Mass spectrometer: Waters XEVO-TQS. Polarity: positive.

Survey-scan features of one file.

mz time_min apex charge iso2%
491.276 6.34 1.3e8 - -
491.212 6.34 1.3e8 - -
491.148 6.34 1.3e8 - -
491.084 6.34 1.3e8 - -
491.020 6.34 1.3e8 - -
490.956 6.34 1.3e8 - -
490.892 6.34 1.3e8 - -
491.660 6.34 1.3e8 - -
490.828 6.34 1.3e8 - -
490.700 6.34 1.3e8 - -
469.705 6.34 1.3e8 - -
469.641 6.34 1.3e8 - -
469.577 6.34 1.3e8 - -
490.764 6.34 1.3e8 - -
513.678 6.34 1.3e8 - -
513.615 6.34 1.3e8 - -
513.551 6.34 1.3e8 - -
513.486 6.34 1.3e8 - -
513.359 6.34 1.3e8 - -
513.294 6.34 1.3e8 - -
513.230 6.34 1.3e8 - -
513.166 6.34 1.3e8 - -
513.102 6.34 1.3e8 - -
513.038 6.34 1.3e8 - -
512.974 6.34 1.3e8 - -
512.910 6.34 1.3e8 - -
512.846 6.34 1.3e8 - -
512.782 6.34 1.3e8 - -
512.718 6.34 1.3e8 - -
513.422 6.34 1.3e8 - -
787.954 6.34 1.3e8 - -
787.570 6.34 1.3e8 - -
745.389 6.34 1.3e8 - -
745.324 6.34 1.3e8 - -
833.464 6.34 1.3e8 - -
833.400 6.34 1.3e8 - -
833.336 6.34 1.3e8 - -
833.272 6.34 1.3e8 - -
833.208 6.34 1.3e8 - -
833.144 6.34 1.3e8 - -
833.080 6.34 1.3e8 - -
833.016 6.34 1.3e8 - -
832.952 6.34 1.3e8 - -
832.888 6.34 1.3e8 - -
832.824 6.34 1.3e8 - -
832.760 6.34 1.3e8 - -
832.696 6.34 1.3e8 - -
832.632 6.34 1.3e8 - -
832.568 6.34 1.3e8 - -
832.504 6.34 1.3e8 - -
832.440 6.34 1.3e8 - -
831.864 6.34 1.3e8 - -
789.362 6.34 1.3e8 - -
789.298 6.34 1.3e8 - -
789.234 6.34 1.3e8 - -
789.426 6.34 1.3e8 - -
831.672 6.34 1.3e8 - -
831.608 6.34 1.3e8 - -
535.633 6.34 1.3e8 - -
490.572 6.34 1.3e8 - -
789.490 6.34 1.3e8 - -
447.686 6.34 1.3e8 - -
831.544 6.34 1.3e8 - -
446.534 6.34 1.3e8 - -
789.618 6.34 1.3e8 - -
745.453 6.34 1.3e8 - -
447.750 6.34 1.3e8 - -
787.506 6.34 1.3e8 - -
745.516 6.34 1.2e8 - -
535.761 6.34 1.2e8 - -
447.814 6.34 1.2e8 - -
144.543 6.37 1.3e8 - -
144.607 6.37 1.3e8 - -
144.735 6.37 1.3e8 - -
145.055 6.37 1.3e8 - -
145.119 6.37 1.3e8 - -
144.415 6.41 1.3e8 - -
144.479 6.41 1.3e8 - -
145.183 6.41 1.3e8 - -
146.911 6.41 1.3e8 - -
146.975 6.41 1.3e8 - -
147.039 6.41 1.3e8 - -
147.103 6.41 1.3e8 - -
146.655 6.41 1.3e8 - -
146.847 6.41 1.3e8 - -
146.719 6.41 1.3e8 - -
146.783 6.41 1.3e8 - -
432.836 6.41 1.2e8 - -
433.092 6.41 1.2e8 - -
432.964 6.41 1.2e8 - -
432.900 6.41 1.2e8 - -
432.772 6.41 1.2e8 - -
432.708 6.41 1.2e8 - -
433.028 6.41 1.1e8 - -
125.660 6.44 1.3e8 - -
125.724 6.44 1.3e8 - -
125.788 6.44 1.3e8 - -
125.852 6.44 1.3e8 - -
125.916 6.44 1.3e8 - -
125.980 6.44 1.3e8 - -
